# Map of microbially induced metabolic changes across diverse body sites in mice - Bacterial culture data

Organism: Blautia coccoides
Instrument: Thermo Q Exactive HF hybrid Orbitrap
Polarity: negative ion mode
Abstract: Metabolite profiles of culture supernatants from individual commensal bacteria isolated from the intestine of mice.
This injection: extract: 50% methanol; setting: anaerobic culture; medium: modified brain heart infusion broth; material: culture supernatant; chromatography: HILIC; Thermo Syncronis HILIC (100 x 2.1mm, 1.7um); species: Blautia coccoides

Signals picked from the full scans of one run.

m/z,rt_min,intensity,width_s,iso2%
115.003,4.13,9.7e5,7,1
241.082,4.13,3.3e5,6,-
354.202,4.13,1.9e5,10,-
71.014,4.15,1.4e5,9,-
178.880,4.17,9.4e5,15,43
185.056,4.22,1.1e6,8,1
211.071,4.22,3.5e5,7,-
57.975,4.23,1.9e6,9,7
199.880,4.23,2.6e5,10,7
264.828,4.24,7.5e5,8,34
157.900,4.24,7.2e5,15,4
287.835,4.24,6.4e5,6,18
241.822,4.25,4.5e5,12,63
218.816,4.30,2.7e5,18,-
220.813,4.30,2.5e5,17,-
151.025,4.31,3.6e5,8,-
340.186,4.31,2.6e5,10,-
116.928,4.34,6.6e5,126,-
312.094,4.34,2.3e5,7,-
137.035,4.35,3.8e6,6,1
93.045,4.35,1.0e6,6,-
134.894,4.35,2.7e5,8,-
61.988,4.35,1.2e5,44,-
119.976,4.36,3.3e5,8,3
229.082,4.37,1.6e6,7,1
300.098,4.37,1.0e5,5,-
192.033,4.44,1.5e6,5,4
178.880,4.44,4.9e5,11,40
114.056,4.44,1.3e5,5,-
135.031,4.45,8.6e5,6,-
326.171,4.47,6.9e5,5,1
155.873,4.47,1.8e5,15,-
194.102,4.47,1.5e5,15,-
409.244,4.47,1.3e5,9,-
159.029,4.51,3.2e5,7,-
276.098,4.51,1.4e5,6,-
190.928,4.55,3.5e5,47,-
146.938,4.55,3.0e5,47,-
170.056,4.55,1.8e5,9,-
220.813,4.55,1.6e5,19,-
214.082,4.55,1.2e5,7,-
241.082,4.56,1.3e5,6,-
291.097,4.57,1.7e5,6,-
173.056,4.59,1.0e5,8,-
241.118,4.61,6.1e6,4,1
326.134,4.61,3.1e5,4,-
304.114,4.61,3.1e5,5,-
483.244,4.61,2.9e5,4,-
309.105,4.61,2.1e5,4,-
160.061,4.61,1.1e5,8,-
277.095,4.61,1.1e5,4,35
197.807,4.64,7.9e5,16,49
195.810,4.64,6.3e5,15,-
171.052,4.66,3.1e5,5,-
243.967,4.67,5.9e5,36,-
128.062,4.67,1.9e5,3,-
370.160,4.67,1.9e5,4,33
110.957,4.67,1.7e5,7,-
128.007,4.68,1.9e5,2,-
300.093,4.68,1.8e5,4,7
129.019,4.68,1.0e5,4,-
128.062,4.69,3.1e5,2,-
128.008,4.69,1.3e5,2,-
471.265,4.70,2.2e5,7,-
282.978,4.70,1.7e5,9,-
268.962,4.70,1.7e5,10,-
469.228,4.70,1.6e5,5,-
165.018,4.70,1.5e5,9,-
406.127,4.70,1.3e5,2,-
318.736,4.70,1.2e5,9,-
246.058,4.70,1.1e5,10,-
227.103,4.71,9.6e6,5,1
61.988,4.71,3.9e6,16,-
129.038,4.71,3.2e6,10,-
356.145,4.71,2.6e6,5,2
455.213,4.71,2.3e6,4,1
257.077,4.71,2.1e6,7,2
231.930,4.71,8.3e5,10,2
126.905,4.71,6.2e5,12,-
290.098,4.71,6.0e5,5,-
378.126,4.71,4.1e5,5,-
312.119,4.71,2.9e5,4,-
316.737,4.71,2.4e5,14,-
187.941,4.71,2.0e5,10,-
327.027,4.71,1.6e5,6,-
295.032,4.71,1.5e5,10,-
440.038,4.71,1.4e5,8,19
213.051,4.71,1.4e5,10,-
183.113,4.71,1.2e5,5,-
312.080,4.71,1.2e5,5,-
263.079,4.71,1.0e5,5,30
128.035,4.72,6.1e7,10,1
178.017,4.72,6.1e5,5,4
135.970,4.72,2.2e5,10,-
105.989,4.72,2.0e5,14,-
119.976,4.72,1.8e5,9,-
213.123,4.72,1.0e5,12,-
84.009,4.73,9.4e5,18,-
279.058,4.75,1.2e6,10,-
308.097,4.75,1.1e6,9,-
115.003,4.75,3.6e5,12,-
128.008,4.75,3.5e5,3,-
413.140,4.75,2.0e5,12,-
357.001,4.75,1.2e5,10,-
277.082,4.76,1.6e5,5,-
128.062,4.76,1.1e5,2,-
128.062,4.77,2.9e5,5,-
134.047,4.78,3.7e6,5,-
227.959,4.78,5.8e5,11,-
225.061,4.78,2.5e5,13,8
128.008,4.78,2.3e5,4,-
309.101,4.78,1.2e5,10,-
128.008,4.79,2.6e5,12,-
196.022,4.80,6.1e5,19,1
213.012,4.80,3.5e5,14,-
179.055,4.81,5.9e5,13,1
288.875,4.81,2.1e5,19,95
150.017,4.81,2.1e5,15,-
215.032,4.81,1.2e5,9,-
146.965,4.86,1.4e5,6,-
199.804,4.88,3.7e5,17,20
197.807,4.90,7.8e5,16,-
195.810,4.90,6.4e5,15,-
312.155,4.90,3.3e5,7,-
115.920,4.90,3.2e5,33,-
215.066,4.92,7.9e5,6,1
171.040,4.94,2.2e5,6,-
188.056,4.98,3.2e5,7,-
267.072,4.99,5.4e5,7,1
146.045,4.99,1.4e5,7,-
312.155,5.00,3.8e5,5,-
257.077,5.04,4.2e5,4,-
290.113,5.05,3.3e5,5,-
298.139,5.07,2.2e5,6,-
283.067,5.08,1.4e5,6,-
150.041,5.09,8.9e5,4,-
200.067,5.09,1.8e5,7,-
170.056,5.09,1.3e5,7,-
184.072,5.12,1.1e5,6,-
190.017,5.14,2.4e5,6,4
275.102,5.15,1.8e6,4,1
159.029,5.15,3.0e5,7,-
494.260,5.18,8.5e5,5,2
259.074,5.20,4.1e6,4,5
327.062,5.20,2.2e5,4,3
519.157,5.20,1.0e5,4,-
344.090,5.22,1.1e5,4,-
242.077,5.29,5.2e5,10,1
298.139,5.29,2.1e5,5,-
173.008,5.30,1.6e6,5,1
129.019,5.30,6.1e5,5,-
85.029,5.30,2.5e5,5,-
111.008,5.30,1.4e5,5,-
91.003,5.37,3.7e5,121,-
146.923,5.37,2.0e5,61,-
178.880,5.38,3.8e5,11,44
112.051,5.41,2.0e5,4,-
192.928,5.41,1.9e5,59,-
273.108,5.41,1.0e5,4,-
214.082,5.42,3.9e5,5,-
184.072,5.42,1.8e5,5,-
314.113,5.44,9.3e5,4,1
395.192,5.44,6.2e5,5,1
91.003,5.44,4.2e5,4,-
224.802,5.44,2.2e5,48,-
284.087,5.44,2.2e5,6,-
199.072,5.45,1.0e7,6,1
399.150,5.45,6.7e5,4,1
267.059,5.45,5.4e5,6,-
157.871,5.45,1.6e5,31,-
235.048,5.45,1.2e5,6,27
155.082,5.45,1.2e5,6,-
262.067,5.45,1.1e5,4,-
278.997,5.48,1.3e5,4,107
80.916,5.49,3.2e5,4,-
78.919,5.49,3.1e5,3,-
178.815,5.49,2.0e5,6,-
222.764,5.49,1.7e5,4,-
176.817,5.49,1.6e5,7,-
270.750,5.49,1.4e5,7,-
224.762,5.49,1.2e5,4,-
268.752,5.49,1.0e5,6,-
201.821,5.50,3.2e5,5,-
199.823,5.50,2.3e5,7,-
356.127,5.50,1.0e5,6,5
243.061,5.51,3.9e5,5,-
222.043,5.54,1.7e5,5,4
256.093,5.56,2.9e5,5,-
201.051,5.56,2.8e5,13,-
91.003,5.58,3.8e5,18,-
174.040,5.58,2.3e5,7,-
298.139,5.58,1.8e5,4,-
243.170,5.58,1.2e5,5,-
214.082,5.59,6.6e5,5,1
184.072,5.59,3.0e5,6,-
342.238,5.59,1.3e5,8,-
370.160,5.64,3.9e5,4,-
126.935,5.64,1.4e5,4,-
284.124,5.66,2.0e5,5,-
190.017,5.66,1.2e5,6,4
331.106,5.66,1.0e5,40,-
155.873,5.71,1.2e6,45,-
181.071,5.73,6.8e5,18,-
151.025,5.73,1.3e5,5,-
159.869,5.75,1.6e5,33,-
157.871,5.77,8.2e5,16,-
266.087,5.77,1.8e5,17,-
330.103,5.78,9.8e5,73,6
328.223,5.79,1.2e5,6,-
229.155,5.82,3.7e5,5,-
342.165,5.82,1.5e5,5,-
416.129,5.83,2.5e5,6,-
356.181,5.83,1.5e5,5,-
291.097,5.84,5.6e5,5,-
134.865,5.84,1.4e5,32,-
132.867,5.85,3.2e5,32,-
134.864,5.85,2.0e5,32,-
370.160,5.87,4.5e5,4,-
270.108,5.87,1.1e5,5,-
328.150,5.88,7.0e5,5,1
91.003,5.90,3.9e5,7,-
241.093,5.90,1.5e5,6,-
612.286,5.95,1.2e5,4,4
249.134,5.97,8.0e5,5,1
157.871,5.97,5.7e5,8,-
61.988,5.97,1.3e5,17,-
295.140,5.97,1.1e5,5,-
441.197,6.01,2.2e5,4,-
326.207,6.02,2.5e5,7,-
84.009,6.02,1.3e5,8,-
443.176,6.03,1.8e5,5,-
57.975,6.03,1.8e5,69,-
425.275,6.04,2.3e5,5,-
453.197,6.08,1.4e6,4,1
475.179,6.08,1.7e5,5,-
91.003,6.09,3.8e5,8,-
227.139,6.11,1.2e6,4,1
295.126,6.11,1.1e5,5,-
146.938,6.12,1.0e6,29,-
102.948,6.12,2.0e5,26,-
356.145,6.12,2.0e5,4,-
190.928,6.13,1.5e6,48,1
503.285,6.14,1.3e5,6,3
168.066,6.18,6.2e5,14,-
306.156,6.19,1.3e5,4,-
185.045,6.20,3.1e5,6,-
185.056,6.22,2.3e5,6,-
157.011,6.22,2.0e5,29,-
157.871,6.23,2.8e5,20,-
328.150,6.23,1.9e5,4,-
113.007,6.27,1.5e5,4,-
180.878,6.29,3.9e5,32,8
326.902,6.29,3.5e5,27,-
258.914,6.29,3.1e5,33,-
178.880,6.32,8.5e5,33,-
247.808,6.32,4.8e5,28,45
112.963,6.33,1.8e5,3,-
316.737,6.33,1.5e5,26,-
113.007,6.33,1.2e5,4,-
354.007,6.36,1.8e5,7,51
384.933,6.37,2.2e6,18,-
233.103,6.37,1.4e6,5,-
520.908,6.37,9.0e5,14,-
588.895,6.37,5.9e5,12,4
249.963,6.37,2.6e5,22,-
724.870,6.37,1.1e5,9,-
112.985,6.38,3.0e7,25,1
248.959,6.40,6.1e6,22,-
316.946,6.40,4.4e6,21,-
180.972,6.40,3.8e6,23,-
452.921,6.40,1.5e6,14,-
672.856,6.40,1.8e5,18,-
489.270,6.40,1.3e5,8,-
604.869,6.41,3.8e5,18,-
656.882,6.41,2.2e5,11,-
112.963,6.41,1.7e5,2,-
113.007,6.43,1.8e5,2,-
332.920,6.44,1.1e6,23,7
400.907,6.44,8.3e5,22,7
468.894,6.44,7.8e5,21,7
536.882,6.44,6.0e5,21,-
394.889,6.44,4.5e5,25,-
317.950,6.44,2.5e5,19,-
620.843,6.44,1.4e5,21,-
462.876,6.44,1.3e5,25,-
181.976,6.44,1.1e5,22,-
264.933,6.45,9.0e5,25,2
112.963,6.47,1.8e5,3,-
552.856,6.47,1.6e5,22,-
113.007,6.47,1.5e5,4,-
348.894,6.50,1.8e5,22,-
229.082,6.51,3.0e5,6,-
112.963,6.51,1.6e5,6,-
112.963,6.52,1.4e5,4,-
297.069,6.53,1.1e5,6,-
416.881,6.54,1.8e5,22,-
484.868,6.55,2.0e5,22,-
157.011,6.59,1.4e5,5,-
112.963,6.59,1.3e5,3,-
128.959,6.61,1.3e6,33,-
196.946,6.61,2.3e5,26,-
113.007,6.61,1.6e5,11,-
398.090,6.62,1.9e5,32,-
410.863,6.62,1.1e5,28,-
112.963,6.63,1.3e5,3,-
155.873,6.64,9.4e5,13,-
238.930,6.64,6.4e5,2,-
306.918,6.64,4.6e5,3,-
157.871,6.64,3.7e5,13,-
157.870,6.64,2.7e5,11,-
374.905,6.64,2.2e5,3,-
322.891,6.64,1.8e5,3,-
240.928,6.64,1.7e5,2,-
308.915,6.64,1.5e5,3,-
254.904,6.64,1.4e5,2,-
224.802,6.64,1.4e5,11,-
159.869,6.64,1.3e5,11,-
390.879,6.64,1.2e5,3,-
442.892,6.64,1.1e5,3,-
170.870,6.65,2.7e5,15,-
296.889,6.65,2.2e5,2,-
180.899,6.65,2.0e5,19,-
172.867,6.65,1.7e5,15,-
298.886,6.65,1.1e5,2,-
255.821,6.66,1.3e6,4,-
257.818,6.66,1.2e6,4,-
259.815,6.66,3.8e5,4,-
205.839,6.66,2.8e5,8,-
118.930,6.66,2.3e5,17,-
193.815,6.67,3.3e5,6,-
195.811,6.67,2.8e5,8,-
179.840,6.67,1.2e5,5,-
181.837,6.67,1.2e5,5,-
168.857,6.69,2.3e5,8,-
460.646,6.69,1.1e5,8,-
197.807,6.70,6.8e6,6,48
195.810,6.70,5.3e6,6,-
268.800,6.70,1.4e6,9,-
152.883,6.70,1.4e6,9,-
266.802,6.70,9.1e5,9,-
201.801,6.70,6.7e5,6,6
284.773,6.70,6.1e5,8,-
282.776,6.70,3.7e5,8,-
326.758,6.70,3.6e5,8,-
328.755,6.70,2.8e5,9,-
226.815,6.70,2.2e5,8,-
166.860,6.70,2.1e5,8,-
344.729,6.70,1.9e5,8,-
324.761,6.70,1.8e5,8,-
224.818,6.70,1.7e5,8,-
386.713,6.70,1.4e5,8,-
288.767,6.70,1.3e5,8,-
444.672,6.70,1.0e5,8,-
92.928,6.71,1.6e7,11,-
94.925,6.71,1.1e7,11,-
150.886,6.71,1.4e6,9,-
108.901,6.71,1.1e6,9,-
210.841,6.71,8.0e5,9,-
110.898,6.71,7.3e5,9,-
208.844,6.71,6.0e5,9,-
132.867,6.71,5.9e5,8,-
154.880,6.71,5.2e5,9,-
212.838,6.71,3.8e5,9,-
134.864,6.71,3.7e5,8,-
134.865,6.71,2.4e5,8,-
136.862,6.71,1.6e5,8,-
384.716,6.71,1.5e5,8,-
340.735,6.71,1.3e5,8,-
300.747,6.71,1.3e5,8,-
330.752,6.71,1.1e5,9,-
160.841,6.72,1.6e7,8,-
162.838,6.72,1.5e7,8,30
96.922,6.72,1.7e6,11,-
158.846,6.72,9.9e5,8,-
270.797,6.72,9.2e5,9,-
166.832,6.72,5.0e5,8,3
286.770,6.72,4.2e5,8,-
161.842,6.72,3.8e5,8,-
272.794,6.72,2.9e5,10,-
207.836,6.72,2.4e5,8,-
342.732,6.72,2.2e5,8,-
400.690,6.72,1.4e5,8,-
402.687,6.72,1.2e5,8,-
320.074,6.73,3.0e5,14,-
322.071,6.73,1.1e5,14,-
92.944,6.74,1.1e5,7,-
164.071,6.75,1.4e6,5,-
232.058,6.75,2.4e5,5,-
269.080,6.77,5.3e5,5,31
233.103,6.77,5.1e5,6,-
229.118,6.77,1.3e5,4,-
257.077,6.81,7.8e5,4,-
280.825,6.81,1.2e5,11,-
278.828,6.82,2.6e5,12,-
220.870,6.82,2.2e5,15,-
218.873,6.82,2.1e5,15,-
276.831,6.82,1.9e5,14,-
160.915,6.82,1.7e5,13,-
286.860,6.83,2.0e5,9,-
288.857,6.83,2.0e5,9,-
